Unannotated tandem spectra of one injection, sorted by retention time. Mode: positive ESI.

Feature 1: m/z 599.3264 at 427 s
m/z	интенсивность
146.0569	1
175.0890	1
260.1622	10
261.1617	3
268.1702	1
283.1010	1
470.7108	1
486.2008	1
597.4203	1
599.3237	100

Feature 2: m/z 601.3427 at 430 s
m/z	интенсивность
599.3251	54
601.3401	100

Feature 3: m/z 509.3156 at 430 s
m/z	интенсивность
324.3241	14
394.4233	8
466.3101	8
470.3316	5
482.3209	6
505.4901	7
506.4490	11
507.3384	9
509.3127	100

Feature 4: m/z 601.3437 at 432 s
m/z	интенсивность
226.9477	1
235.0448	1
260.1598	1
495.2953	1
542.0276	2
542.6066	1
550.7589	1
561.3859	1
599.3270	12
601.3408	100

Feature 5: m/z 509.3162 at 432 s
m/z	интенсивность
90.9794	4
122.0938	7
146.1034	3
165.0897	4
261.2533	5
278.1150	4
407.3773	5
468.3359	4
506.4940	4
509.3128	100

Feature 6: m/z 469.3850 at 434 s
m/z	интенсивность
205.1869	5
250.1837	5
266.0034	6
269.2673	4
311.2863	5
312.3035	5
368.3473	5
425.2852	5
466.4323	11
469.3848	100

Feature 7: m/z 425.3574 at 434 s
m/z	интенсивность
177.1616	10
198.1896	6
279.1573	6
323.1425	5
385.3077	6
387.1647	5
423.3340	6
425.3568	100

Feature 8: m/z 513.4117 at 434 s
m/z	интенсивность
123.1312	8
221.0690	7
231.1808	8
260.1589	8
273.1830	7
285.2609	9
401.1991	9
443.3507	8
510.3761	8
513.4145	100

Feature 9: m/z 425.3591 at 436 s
m/z	интенсивность
218.1308	8
253.1257	6
359.1678	5
372.1363	7
383.4102	5
407.2857	13
421.7293	5
422.3316	8
423.3259	17
425.3530	100

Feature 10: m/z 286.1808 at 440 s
m/z	интенсивность
130.0580	20
146.0486	25
147.0672	34
174.0454	26
175.0617	82
186.0528	100
187.0629	48
188.0711	34
275.2189	27
284.1949	19

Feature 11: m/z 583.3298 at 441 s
m/z	интенсивность
98.9780	8
233.1514	5
242.9264	5
385.3966	6
497.2762	17
499.3009	6
540.3340	7
541.4420	6
581.4796	6
583.3313	100

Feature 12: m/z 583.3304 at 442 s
m/z	интенсивность
81.0692	6
243.9619	6
326.2668	5
397.3399	5
497.2801	37
498.2822	17
539.3338	10
540.3297	6
580.5300	7
583.3305	100

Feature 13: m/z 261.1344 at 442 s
m/z	интенсивность
146.0647	8
147.0679	10
159.0683	14
162.0568	7
175.0634	100
176.0688	16
188.0678	21
203.0832	7
213.8036	9
233.1082	7

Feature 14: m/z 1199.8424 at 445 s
m/z	интенсивность
537.3981	100
538.3997	28
539.3983	6
685.4379	14
686.4409	6

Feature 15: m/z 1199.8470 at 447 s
m/z	интенсивность
537.3930	100
538.3934	31
539.3911	8
685.4319	11
686.4320	5
687.4337	3

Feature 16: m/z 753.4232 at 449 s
m/z	интенсивность
88.1084	9
94.0650	10
655.3010	9
685.4343	100
686.4327	35
687.4572	14
700.1152	7
710.3903	8
711.3693	9
712.3795	9

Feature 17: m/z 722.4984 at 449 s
m/z	интенсивность
439.1916	9
440.1986	5
495.2624	10
551.3285	7
607.3920	19
608.3903	6
663.4536	4
685.4352	100
686.4406	8
703.4551	4

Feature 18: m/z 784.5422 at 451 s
m/z	интенсивность
122.0980	100
123.0994	11
124.0880	11
125.1054	7
449.2357	4
460.2731	4
495.2360	6
551.3167	3
607.3867	5
664.4700	4

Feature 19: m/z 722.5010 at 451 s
m/z	интенсивность
439.1992	6
440.1983	3
495.2625	13
496.2605	3
551.3312	9
607.3994	6
663.4583	2
664.4536	2
685.4390	100
686.4375	13

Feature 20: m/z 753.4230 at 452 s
m/z	интенсивность
88.1082	8
94.0629	6
411.1545	8
509.4664	5
685.4341	100
686.4340	44
687.4374	12
704.4544	5
710.1334	5
712.3663	5

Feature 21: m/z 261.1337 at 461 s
m/z	интенсивность
119.0833	18
132.0793	23
147.0691	44
159.0702	24
175.0588	100
176.0764	16
186.0593	19
188.0645	41
189.0711	30
234.1256	13

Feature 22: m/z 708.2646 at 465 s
m/z	интенсивность
333.0529	7
383.0858	8
651.1982	23
652.2094	10
653.1964	9
667.2328	100
668.2388	26
669.2296	33
670.2335	7
671.2200	6

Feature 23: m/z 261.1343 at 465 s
m/z	интенсивность
135.1002	8
144.0453	15
146.0680	10
147.0663	51
159.0599	17
175.0622	100
186.0947	13
188.0650	14
190.0721	11

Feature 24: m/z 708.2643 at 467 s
m/z	интенсивность
260.1608	8
299.0279	10
315.0255	10
383.0810	10
551.3163	24
651.1937	12
652.2094	9
667.2303	100
668.2373	27
669.2166	50

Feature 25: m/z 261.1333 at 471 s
m/z	интенсивность
129.0573	13
146.0608	13
147.0598	15
172.0741	12
174.0615	13
175.0598	100
176.0603	20
186.0950	15
188.0619	18

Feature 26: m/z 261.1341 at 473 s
m/z	интенсивность
129.0643	16
130.0656	18
146.0610	23
147.0701	34
175.0625	100
176.0619	40
186.0425	21
188.0691	18
202.0757	15
261.1365	55

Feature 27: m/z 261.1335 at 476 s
m/z	интенсивность
133.0491	14
147.0683	12
149.0850	14
159.0688	24
162.0573	20
175.0608	100
176.0668	26
177.0721	14
188.0780	23
200.1152	12

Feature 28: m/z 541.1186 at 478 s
m/z	интенсивность
180.1354	9
319.2364	6
476.2463	5
481.3931	6
497.3850	8
499.3980	8
537.6149	6
539.2949	5
539.4273	5
541.1198	100

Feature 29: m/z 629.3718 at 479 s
m/z	интенсивность
158.9643	14
188.9411	9
218.9329	7
240.9552	7
298.2832	7
362.9245	7
440.2169	9
561.3112	9
627.5502	8
629.3782	100

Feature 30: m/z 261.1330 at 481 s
m/z	интенсивность
118.0641	23
132.0732	23
146.0576	23
147.0685	29
162.0493	26
175.0670	100
232.1132	20

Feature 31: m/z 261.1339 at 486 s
m/z	интенсивность
93.0523	28
118.0641	33
129.0289	23
147.0657	100
175.0641	77
176.0611	69
188.0662	36

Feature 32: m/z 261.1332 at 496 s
m/z	интенсивность
93.0584	11
104.0519	11
129.0650	11
146.0574	15
147.0754	15
175.0594	100
176.0694	13
188.0748	26
210.7951	15
214.1679	11

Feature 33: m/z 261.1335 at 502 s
m/z	интенсивность
133.0485	12
146.0568	22
147.0643	13
161.0439	9
162.0566	12
175.0629	100
176.0601	10
188.0739	8
200.1053	9
258.1504	15

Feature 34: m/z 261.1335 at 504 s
m/z	интенсивность
132.0501	12
144.0451	22
146.0564	18
147.0695	46
148.0739	23
175.0609	100
188.0647	21
189.0713	16
191.0573	13
200.0958	17

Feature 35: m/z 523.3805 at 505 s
m/z	интенсивность
90.9789	24
147.1137	32
162.9337	25
184.9656	20
298.3362	66
298.9090	24
434.5085	18
481.4739	19
483.3693	26
523.3756	100

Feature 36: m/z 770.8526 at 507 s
m/z	интенсивность
158.9613	33
226.9517	100
227.9534	6
362.9242	49
368.3592	6
430.9105	24
437.3711	5
498.9052	12
511.3963	5
702.8652	7

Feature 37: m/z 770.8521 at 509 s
m/z	интенсивность
90.9776	7
158.9637	34
193.1429	4
226.9480	100
294.9380	7
316.8253	4
362.9223	31
430.9070	11
485.8631	4
727.4833	4

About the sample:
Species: Pseudomonas aeruginosa
Mass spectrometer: microTOF LC
Study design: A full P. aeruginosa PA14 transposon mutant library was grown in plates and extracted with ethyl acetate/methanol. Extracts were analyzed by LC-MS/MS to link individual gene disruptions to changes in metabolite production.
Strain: PA14
Extract: ethyl acetate/methanol
Genotype: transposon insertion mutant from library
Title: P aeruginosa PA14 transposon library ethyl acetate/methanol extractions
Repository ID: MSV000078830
